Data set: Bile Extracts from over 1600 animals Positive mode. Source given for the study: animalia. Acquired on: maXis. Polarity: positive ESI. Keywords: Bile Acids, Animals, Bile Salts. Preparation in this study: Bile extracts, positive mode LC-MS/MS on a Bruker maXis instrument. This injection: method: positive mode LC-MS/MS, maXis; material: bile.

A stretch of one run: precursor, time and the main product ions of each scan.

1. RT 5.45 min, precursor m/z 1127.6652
506.327(9),528.222(3),528.315(7),529.306(5),530.315(2),544.306(2),546.321(9),547.200(2),547.337(3),548.321(2),562.324(4),563.317(2),564.318(12),565.321(7),584.302(8),585.303(3),585.975(2),586.164(4),586.317(100),587.177(3),587.320(26),588.321(12),589.302(2),602.314(3),1053.612(2),1125.633(2),1127.657(4)

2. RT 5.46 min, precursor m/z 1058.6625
175.152(2),184.072(3),189.166(3),201.164(6),215.180(3),381.313(4),382.314(2),424.230(2),424.257(2),441.319(2),494.330(3),504.314(3),506.179(2),506.329(100),507.247(3),507.331(30),508.329(9),524.337(13),586.311(3),587.301(3)

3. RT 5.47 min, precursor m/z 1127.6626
506.332(11),507.343(4),524.317(3),528.308(9),546.315(12),562.270(3),562.322(7),563.316(2),564.331(31),565.331(13),566.283(2),566.333(3),568.286(3),580.326(6),581.295(3),581.342(5),584.294(11),585.221(3),585.304(6),586.308(100),587.203(3),587.235(4),587.316(40),588.249(4),588.303(11),589.280(3),589.325(5),602.327(5),1105.697(3),1124.629(5),1125.489(3),1125.664(5)

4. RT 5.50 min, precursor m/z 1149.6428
325.280(6),506.259(7),506.332(34),507.334(11),528.305(9),546.289(11),546.326(11),562.298(6),564.321(11),578.251(6),584.266(14),584.310(17),585.302(12),586.158(7),586.234(13),586.313(100),587.306(30),588.329(6),589.322(5),602.189(6),602.308(18),603.290(7),614.346(6),1040.661(6),1057.777(7),1143.595(5),1144.634(12),1146.631(9),1147.597(7),1149.635(67)

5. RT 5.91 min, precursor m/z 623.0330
125.993(4),248.978(3),269.942(4),287.947(7),289.945(8),290.925(4),291.938(5),292.928(3),311.952(4),329.956(5),331.954(14),333.950(5),349.963(4),351.958(11),352.951(3),373.959(4),391.970(4),393.969(24),394.969(4),411.978(4),413.977(14),415.974(17),416.959(4),455.990(22),457.983(9),475.995(25),477.988(40),478.992(5),495.991(3),540.007(97),541.006(13),558.018(29),559.019(4),623.032(100)

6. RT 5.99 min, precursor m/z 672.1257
327.077(16),328.080(3),349.058(100),350.062(10),367.070(4),390.084(2)

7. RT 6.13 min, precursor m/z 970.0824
134.997(10),180.151(5),348.997(9),349.057(100),350.010(6),350.065(10),351.084(7),390.092(9),391.083(5),644.017(28),645.003(11),732.163(5)

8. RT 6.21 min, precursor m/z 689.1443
104.109(7),142.921(3),163.147(3),186.083(3),243.099(7),348.998(6),349.058(52),350.054(9),363.071(100),363.221(3),364.078(14),365.049(7),365.136(81),366.078(3),366.139(16),404.097(4),405.090(4),549.459(3)

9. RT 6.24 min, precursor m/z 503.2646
97.095(4),109.105(6),120.970(21),139.107(4),145.996(4),161.125(5),164.002(7),173.144(5),195.001(8),217.032(4),267.261(6),285.270(10),327.234(4),339.285(5),341.303(100),342.257(6),342.309(31),363.275(5),459.257(5),461.261(35),462.243(8)

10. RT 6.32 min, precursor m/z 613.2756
301.140(25),302.148(4),335.124(100),336.128(21),337.129(3)

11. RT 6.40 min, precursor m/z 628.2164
245.068(2),301.139(100),302.137(15),303.147(2),347.199(3),349.052(12),350.064(4),351.253(3),625.044(4)

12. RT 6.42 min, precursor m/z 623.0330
184.076(5),245.937(3),247.933(4),269.932(4),287.948(6),289.942(6),290.925(5),301.142(11),311.948(4),329.964(4),331.954(15),333.946(4),351.961(12),352.948(4),353.955(5),373.964(5),391.972(3),393.970(24),395.969(4),413.978(17),415.973(15),455.985(19),457.974(7),475.997(26),477.988(36),478.995(4),493.999(4),540.005(100),541.013(12),558.020(32),559.006(4),623.031(97)

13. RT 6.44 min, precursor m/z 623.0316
125.993(5),204.974(4),269.942(4),287.947(4),288.931(3),289.941(7),290.925(5),291.938(8),301.142(10),311.948(6),329.955(7),331.951(11),333.951(5),351.960(8),353.947(4),373.963(4),391.973(4),393.969(22),395.970(6),413.975(15),415.967(13),455.988(19),457.980(6),475.994(19),477.988(43),478.988(5),540.005(100),541.010(9),558.018(35),559.004(3),559.027(4),623.030(93)

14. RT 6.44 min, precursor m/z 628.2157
184.075(2),301.139(100),302.081(2),302.140(13),303.145(4),319.158(2),349.061(13),353.276(2)

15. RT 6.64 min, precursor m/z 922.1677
146.998(4),184.075(3),301.031(4),301.090(6),301.138(100),302.138(18),308.131(3),371.269(3),455.129(3),581.189(3),584.638(3),592.219(3),617.177(3),644.006(3)

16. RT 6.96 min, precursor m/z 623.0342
125.992(4),204.974(4),247.935(4),267.941(4),269.934(5),274.935(4),287.950(5),289.947(9),290.928(7),291.941(6),292.919(4),311.951(4),329.954(4),331.955(13),333.944(4),349.967(4),351.956(9),353.952(6),393.968(29),395.969(4),411.980(4),413.977(14),414.963(4),415.975(16),455.922(4),455.987(19),457.984(12),475.994(26),477.900(4),477.991(45),478.994(9),540.005(100),541.005(13),558.018(38),559.020(5),623.029(90)

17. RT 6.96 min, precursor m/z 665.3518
135.024(2),170.093(1),184.073(8),204.088(1),212.081(2),216.923(2),221.011(2),260.936(2),297.199(2),471.012(2),621.965(2),663.378(2),665.351(100)

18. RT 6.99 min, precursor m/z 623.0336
125.992(4),267.943(5),269.935(6),274.931(4),287.949(7),289.940(9),290.922(4),329.958(5),331.952(12),333.941(6),351.962(10),352.944(6),353.956(6),373.960(4),391.974(4),393.966(25),395.961(4),411.988(4),413.975(16),414.962(3),415.971(14),416.953(4),455.929(4),455.987(20),457.978(7),475.997(23),477.000(4),477.990(38),478.993(5),539.900(4),540.003(100),541.010(14),557.924(4),558.016(34),559.029(4),623.032(86)

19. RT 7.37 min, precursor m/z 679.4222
127.078(3),133.102(3),135.007(5),164.046(3),184.076(10),197.167(4),200.913(3),219.165(3),259.109(3),325.206(5),514.203(3),622.026(6),622.081(3),677.359(3),677.427(6),679.416(100)

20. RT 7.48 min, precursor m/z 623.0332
125.991(5),204.976(3),245.941(4),248.981(4),269.938(4),287.948(6),289.943(7),290.933(4),291.934(4),309.945(4),329.951(6),331.956(15),333.957(6),349.953(4),351.961(12),353.955(5),354.941(4),373.972(5),393.971(26),411.984(4),413.974(14),415.972(20),455.987(20),457.986(7),475.992(20),477.988(35),478.991(5),495.993(3),540.007(100),541.006(13),558.015(31),559.020(4),623.033(92)

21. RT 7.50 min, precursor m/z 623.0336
204.973(5),269.939(6),274.926(3),287.947(6),289.939(8),290.930(5),291.936(5),309.949(5),311.945(5),329.957(5),331.953(15),333.951(5),351.954(10),352.938(4),353.963(4),354.940(3),373.960(6),393.970(24),394.973(4),395.965(3),413.978(17),415.968(14),455.988(19),457.975(6),475.995(26),476.993(4),477.987(41),478.975(6),540.004(100),540.999(11),558.013(33),559.020(4),623.028(91)

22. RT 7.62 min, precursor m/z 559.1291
107.089(2),117.069(2),143.087(2),153.107(2),207.043(2),213.153(2),216.186(2),223.017(2),223.058(3),224.056(2),225.033(2),227.014(2),227.036(2),238.924(2),287.001(3),300.068(2),301.058(2),357.074(4),559.128(100)

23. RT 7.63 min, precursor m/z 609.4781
104.101(4),118.974(4),184.066(11),259.120(3),270.976(3),322.989(3),327.162(7),327.228(100),328.222(18),607.314(5),607.361(11)

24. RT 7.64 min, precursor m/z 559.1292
140.074(2),167.053(2),168.044(3),214.157(2),223.061(2),225.050(4),253.191(2),255.206(3),267.284(2),286.994(2),302.055(2),351.260(2),355.015(2),357.069(2),358.068(2),516.293(2),557.184(2),559.133(100)

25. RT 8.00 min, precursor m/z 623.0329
125.994(5),204.974(4),248.986(3),250.910(3),267.945(4),269.932(3),289.941(8),290.931(4),291.932(4),309.954(5),311.944(4),329.241(4),329.958(5),331.955(13),333.950(4),351.963(8),352.948(5),371.964(5),373.956(5),393.975(17),395.958(4),413.977(16),415.969(11),455.989(18),457.965(3),475.998(22),476.987(3),477.992(39),478.962(5),478.995(4),539.839(3),540.007(100),541.009(13),558.010(29),559.032(4),623.033(88)

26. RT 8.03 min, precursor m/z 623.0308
125.993(5),247.939(4),248.983(5),269.941(6),287.943(4),289.945(7),290.930(5),291.938(5),308.937(4),311.949(5),329.237(4),329.964(4),331.954(10),332.933(5),333.948(6),349.961(4),351.957(9),353.954(4),373.965(7),391.970(6),393.966(19),395.963(5),413.976(17),415.971(13),455.983(20),457.985(10),475.991(22),476.991(3),477.908(4),477.988(34),478.991(6),539.874(4),540.005(100),541.007(20),558.018(31),623.031(89)

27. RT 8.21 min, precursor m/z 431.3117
112.072(6),158.966(12),429.271(7),431.308(100)

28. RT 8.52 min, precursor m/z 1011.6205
158.964(13),159.073(6),159.120(7),184.060(8),200.957(12),219.123(6),226.952(36),336.901(6),336.930(9),352.919(6),396.895(6),430.921(9),466.877(6),831.523(6),1007.853(7),1009.581(9),1011.626(100)

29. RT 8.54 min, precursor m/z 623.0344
125.990(6),204.964(5),216.923(5),226.954(5),247.927(5),248.982(6),287.952(6),289.944(7),291.942(5),311.949(5),329.923(4),329.958(6),331.953(12),333.955(5),349.958(5),351.957(9),353.947(5),371.963(5),393.974(25),394.957(5),413.975(18),415.973(14),455.985(27),456.991(5),457.970(7),475.987(22),477.921(5),477.983(44),478.978(5),519.996(5),540.000(100),541.019(14),558.015(29),559.018(5),602.042(5),623.029(86)

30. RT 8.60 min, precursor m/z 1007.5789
135.011(4),200.949(3),216.924(3),226.922(4),226.954(5),294.952(3),310.925(3),336.923(4),404.931(4),530.867(4),778.555(3),835.675(4),837.678(3),939.338(4),939.389(5),939.446(7),939.595(100),940.429(9),940.597(61),941.507(7),941.596(25),942.593(9)

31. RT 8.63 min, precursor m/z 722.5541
135.004(3),151.072(3),158.967(4),164.995(4),176.064(3),184.077(46),184.889(5),200.949(7),203.049(4),216.920(8),226.948(11),244.978(9),252.864(6),263.957(4),283.224(3),352.904(5),384.844(4),404.924(4),446.926(3),719.559(4),720.500(4),722.554(100)

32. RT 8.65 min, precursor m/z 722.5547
135.007(10),145.068(6),174.952(7),184.071(37),185.080(7),200.952(12),216.920(6),226.955(18),270.975(7),310.838(6),310.933(6),320.869(6),391.701(5),437.350(7),468.706(5),560.496(8),586.297(8),652.749(5),722.557(100)

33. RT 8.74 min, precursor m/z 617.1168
107.967(4),158.967(11),176.062(5),200.947(5),225.061(5),226.941(6),243.918(4),252.871(4),475.990(4),527.454(4),539.971(7),615.141(5),617.118(100)

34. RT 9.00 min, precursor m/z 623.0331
125.993(5),158.966(6),200.956(5),216.922(22),226.951(15),247.932(5),250.907(5),289.944(12),290.933(10),309.954(7),311.282(8),331.951(16),340.353(7),349.975(5),351.960(11),352.793(5),353.955(6),393.947(15),393.975(18),395.947(6),411.988(5),413.974(16),415.980(14),416.961(7),455.990(26),457.987(7),475.995(20),477.899(8),477.992(36),479.001(6),540.004(100),540.999(8),558.006(22),558.025(23),559.012(9),623.033(87)

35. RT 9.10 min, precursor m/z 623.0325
158.964(21),200.952(8),204.979(10),216.922(27),226.952(25),247.933(8),248.976(8),287.939(13),289.944(12),290.921(6),311.308(6),331.954(18),340.356(6),349.962(8),351.017(6),351.954(7),352.949(6),353.936(6),393.922(11),393.961(19),413.970(24),414.966(6),415.963(15),416.972(8),455.981(13),457.985(8),475.986(28),477.992(41),478.981(6),496.002(8),539.917(9),540.007(86),541.021(17),557.962(10),558.014(29),623.035(100)

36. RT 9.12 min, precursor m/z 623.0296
158.965(12),200.951(6),204.965(9),216.925(17),226.946(15),250.919(6),267.939(7),269.942(9),270.980(8),274.925(8),291.968(6),331.936(7),333.948(8),340.360(6),351.957(10),352.944(10),353.965(7),393.919(8),393.976(20),395.966(6),413.973(18),415.955(7),415.986(12),416.966(7),455.982(19),457.981(12),475.924(7),475.995(24),477.990(44),539.904(8),540.007(100),541.007(18),557.962(8),558.019(32),621.441(15),623.030(84)

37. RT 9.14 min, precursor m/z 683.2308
135.007(10),137.050(13),148.029(7),158.962(28),171.006(16),202.906(6),204.999(7),216.927(23),226.924(9),226.952(13),245.042(11),245.079(100),246.085(17),275.910(6),285.007(13),296.089(6),299.060(7),352.790(6),352.903(7),461.150(6),496.254(6),617.435(6),618.310(6),681.484(8)

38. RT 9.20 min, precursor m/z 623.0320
125.985(6),168.001(6),204.979(7),226.949(6),250.918(6),267.952(6),269.933(6),289.941(10),291.938(8),309.953(6),311.948(6),331.958(14),336.952(6),349.965(8),351.961(7),352.938(6),353.957(13),393.971(26),395.961(12),413.923(6),413.975(27),415.975(20),416.975(6),435.951(5),455.985(27),457.977(11),475.991(24),477.894(6),477.987(60),494.001(5),540.007(91),541.001(12),558.014(37),621.437(15),621.480(7),623.029(100)

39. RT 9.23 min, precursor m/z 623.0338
125.993(7),158.968(11),208.971(7),216.922(11),226.953(17),269.944(8),287.949(8),289.942(11),290.923(10),308.936(9),329.966(7),331.940(12),340.344(7),351.967(18),352.947(8),353.952(9),393.947(22),394.968(6),395.971(17),413.967(9),415.975(8),455.978(11),456.974(7),457.984(8),475.981(21),477.905(6),477.984(43),478.981(9),495.981(6),540.009(100),541.012(23),557.969(12),558.019(41),559.021(10),621.433(6),623.031(96)

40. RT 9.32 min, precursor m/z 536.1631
120.000(6),135.007(5),138.911(5),147.062(5),149.045(12),150.043(4),165.040(6),167.054(58),169.060(5),223.014(6),223.064(8),225.044(14),239.084(14),264.269(16),281.052(11),283.004(5),283.038(8),285.013(8),299.061(100),300.070(15),301.054(21),302.066(6),336.802(6),344.982(13),353.988(5),355.075(5),359.032(11),363.768(5),415.055(5),416.044(6),534.417(5)
